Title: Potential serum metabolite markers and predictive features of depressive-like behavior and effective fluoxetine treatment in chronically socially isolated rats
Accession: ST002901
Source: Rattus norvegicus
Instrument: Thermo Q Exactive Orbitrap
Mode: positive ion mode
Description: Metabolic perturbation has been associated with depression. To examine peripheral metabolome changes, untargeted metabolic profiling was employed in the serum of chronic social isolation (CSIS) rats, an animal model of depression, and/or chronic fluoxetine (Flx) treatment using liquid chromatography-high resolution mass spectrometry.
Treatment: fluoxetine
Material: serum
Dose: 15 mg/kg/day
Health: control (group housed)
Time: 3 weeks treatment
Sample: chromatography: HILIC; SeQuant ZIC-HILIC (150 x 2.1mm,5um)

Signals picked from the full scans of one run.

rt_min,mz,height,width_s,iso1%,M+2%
18.95,123.091,3.2e4,46,-,-
18.95,166.097,2.3e4,122,-,-
18.95,342.335,2.0e4,56,-,-
18.95,242.925,2.0e4,168,-,-
18.95,147.162,1.9e4,73,-,-
19.00,146.165,1.2e6,86,-,-
19.00,207.057,8.3e5,732,13,-
19.00,125.015,6.2e5,451,-,-
19.00,171.149,4.1e5,887,10,-
19.00,129.138,2.3e5,165,-,-
19.00,127.012,2.0e5,484,-,-
19.00,220.088,1.7e5,886,-,-
19.00,252.125,1.0e5,16,-,-
19.00,112.112,8.9e4,188,-,-
19.00,107.967,5.3e4,145,-,-
19.00,189.046,5.3e4,205,-,-
19.00,251.185,5.0e4,149,-,-
19.00,126.127,3.3e4,20,-,-
19.00,128.081,3.3e4,185,-,-
19.00,202.122,3.0e4,194,-,-
19.00,115.054,2.4e4,138,-,-
19.00,122.060,2.4e4,99,-,-
19.00,172.058,2.2e4,93,-,-
19.00,153.102,2.0e4,108,-,-
19.00,224.065,2.0e4,198,-,-
19.00,112.039,1.9e4,159,-,-
19.06,874.195,7.6e4,33,166,-
19.06,143.154,4.5e4,16,-,-
19.06,209.946,3.6e4,99,-,-
19.06,143.081,2.8e4,237,-,-
19.06,132.987,2.6e4,149,-,-
19.11,317.217,6.7e4,16,-,-
19.17,874.446,1.2e5,30,88,-
19.22,188.175,6.6e5,16,12,-
19.27,90.091,7.2e5,16,-,-
19.27,879.939,2.1e4,23,-,-
19.33,69.045,1.2e5,161,-,-
19.33,238.115,3.5e4,178,-,-
19.33,121.072,2.3e4,86,-,-
19.33,177.046,2.2e4,66,-,-
19.33,178.990,2.0e4,26,-,-
19.33,144.138,2.0e4,23,-,-
19.39,64.016,8.1e5,36,-,-
19.39,83.052,4.8e4,49,-,-
19.39,165.112,1.8e4,59,-,-
19.44,140.068,8.6e4,257,-,-
19.44,122.079,7.3e4,633,-,-
19.44,153.011,6.5e4,43,-,-
19.44,138.091,5.9e4,683,-,-
19.44,201.990,4.9e4,155,-,-
19.44,206.073,2.7e4,316,-,-
19.44,228.007,2.4e4,40,-,-
19.44,149.023,2.1e4,108,-,-
19.44,172.956,2.1e4,23,-,-
19.44,111.984,2.1e4,69,-,-
19.44,216.006,2.0e4,99,-,-
19.44,153.993,2.0e4,33,-,-
19.44,354.335,2.0e4,56,-,-
19.49,123.055,7.4e5,82,-,-
19.49,90.091,7.2e5,92,-,-
19.49,241.099,5.4e5,903,-,-
19.49,114.066,5.3e5,69,-,-
19.49,84.057,4.0e5,33,-,-
19.49,112.087,3.5e5,16,-,-
19.49,60.056,3.3e5,36,-,-
19.49,225.086,2.6e5,561,-,-
19.49,168.038,1.8e5,903,-,-
19.49,168.123,1.4e5,567,-,-
19.49,238.089,8.7e4,188,-,-
19.49,227.083,8.0e4,162,-,-
19.49,252.125,6.1e4,17,-,-
19.49,165.046,3.3e4,178,-,-
19.49,170.128,3.2e4,108,-,-
19.49,269.210,2.1e4,198,-,-
19.49,134.060,2.0e4,132,-,-
19.49,205.041,1.9e4,82,-,-
19.55,130.086,4.1e5,151,-,-
19.55,195.122,3.3e5,818,-,-
19.55,114.091,3.2e5,158,9,-
19.55,102.055,3.0e5,33,5,-
19.55,151.096,2.3e5,659,-,-
19.55,110.060,1.2e5,728,-,-
19.55,80.948,7.0e4,152,-,-
19.55,171.138,6.3e4,734,-,-
19.55,199.180,6.0e4,587,-,-
19.55,236.083,5.6e4,468,-,-
19.55,239.097,5.6e4,234,-,-
19.55,150.055,3.8e4,362,-,-
19.55,123.091,3.1e4,43,-,-
19.55,140.081,2.7e4,376,-,-
19.55,121.065,1.9e4,115,-,-
19.61,131.129,3.9e4,13,-,-
19.61,126.091,3.7e4,326,-,-
19.61,128.062,3.4e4,659,-,-
19.61,164.107,1.8e4,217,-,-
19.66,167.998,2.6e4,56,-,-
19.66,238.027,1.9e4,33,-,-
19.71,64.016,7.9e5,33,-,-
19.71,215.035,1.6e5,13,-,-
19.71,113.084,1.4e5,16,-,-
19.71,136.087,6.7e4,16,-,-
19.71,217.033,6.3e4,13,-,-
19.71,83.081,4.4e4,40,-,-
19.71,134.081,2.2e4,455,-,-
19.71,119.060,2.0e4,478,-,-
19.71,82.945,2.0e4,152,-,-
19.77,188.175,9.3e5,20,8,-
19.77,100.079,2.6e4,62,-,-
19.77,68.049,2.4e4,95,-,-
19.77,72.044,2.4e4,609,-,-
19.82,213.982,2.1e4,102,-,-
19.88,125.986,3.5e5,13,-,-
19.88,103.123,1.4e5,13,-,-
19.88,160.180,5.7e4,82,-,-
19.88,105.070,2.8e4,435,-,-
19.99,159.149,1.1e5,16,-,-
19.99,200.034,3.3e4,66,-,-
19.99,125.981,2.6e4,20,-,-
20.04,185.023,1.2e5,36,-,-
20.04,310.985,4.2e4,29,-,-
20.04,111.039,3.5e4,23,-,-
20.04,223.058,2.6e4,39,-,-
20.04,199.039,2.2e4,29,-,-
20.04,83.044,2.1e4,23,-,-
20.10,296.970,1.4e5,26,-,-
20.10,225.029,4.5e4,49,-,-
20.10,167.004,3.7e4,33,-,-
20.10,241.049,3.7e4,39,-,-
20.10,123.049,3.7e4,36,-,-
20.10,102.535,2.4e4,39,-,-
20.15,125.986,6.5e5,36,4,-
20.15,122.547,3.7e5,33,-,-
20.15,102.034,3.5e5,33,-,-
20.15,97.991,1.8e5,46,-,-
20.15,255.943,6.4e4,26,-,-
20.15,167.005,5.9e4,29,-,-
20.15,84.959,5.9e4,43,-,-
20.15,167.020,5.7e4,43,-,-
20.15,299.969,5.3e4,33,-,-
20.15,143.997,3.8e4,39,-,-
20.15,370.956,3.4e4,33,-,-
20.15,184.003,2.5e4,52,-,-
20.15,269.959,2.3e4,26,-,-
20.15,223.106,2.2e4,36,-,-
20.15,182.025,1.9e4,26,-,-
20.15,182.081,1.9e4,53,-,-
20.21,84.057,4.1e5,33,-,-
20.21,83.058,3.5e5,59,-,-
20.21,222.055,3.0e5,36,-,-
20.21,180.044,2.3e5,36,-,-
20.21,171.005,2.1e5,43,-,-
20.21,140.001,1.9e5,33,-,-
20.21,186.018,1.8e5,46,-,-
20.21,227.033,1.6e5,39,8,-
20.21,193.973,1.6e5,49,-,-
20.21,129.138,1.3e5,85,-,-
20.21,213.018,8.9e4,43,-,-
20.21,186.007,7.9e4,46,-,-
20.21,174.160,7.2e4,23,-,-
20.21,83.052,7.0e4,29,-,-
20.21,168.010,6.7e4,43,-,-
20.21,340.996,5.4e4,29,-,-
20.21,212.032,5.2e4,29,-,-
20.21,142.097,5.0e4,16,-,-
20.21,125.981,3.6e4,33,-,-
20.21,143.011,3.0e4,39,-,-
20.21,237.999,3.0e4,72,-,-
20.21,323.931,2.5e4,29,-,-
20.21,154.005,2.4e4,52,-,-
20.21,326.930,2.4e4,23,-,-
20.21,98.975,2.1e4,26,-,-
20.26,114.066,4.7e5,79,-,-
20.26,220.934,5.4e4,75,-,-
20.26,227.045,4.7e4,52,-,-
20.26,242.102,4.1e4,184,-,-
20.26,312.942,4.0e4,46,-,-
20.26,152.107,2.4e4,174,-,-
20.26,782.565,1.9e4,204,-,-
20.26,218.138,1.9e4,49,-,-
20.32,83.068,6.8e4,59,-,-
20.32,200.023,3.3e4,46,-,-
20.32,212.979,3.2e4,56,-,-
20.32,81.520,2.9e4,29,-,-
20.32,164.067,2.2e4,102,-,-
20.37,103.123,2.8e5,16,-,-
20.37,252.126,2.2e4,13,-,-
20.42,332.947,2.7e4,148,-,-
20.42,256.263,2.3e4,102,-,-
20.42,288.921,2.1e4,141,-,-
20.48,64.016,8.7e5,43,-,-
20.48,105.042,8.4e5,85,-,-
20.48,84.057,4.3e5,26,-,-
20.48,102.055,3.0e5,92,6,-
20.48,60.045,2.9e5,379,-,-
20.48,104.070,2.5e5,26,-,-
20.48,393.296,1.2e5,128,-,-
20.48,240.106,1.1e5,604,-,-
20.48,212.149,8.2e4,620,-,-
20.48,189.073,7.3e4,85,-,-
20.48,89.071,6.8e4,547,-,-
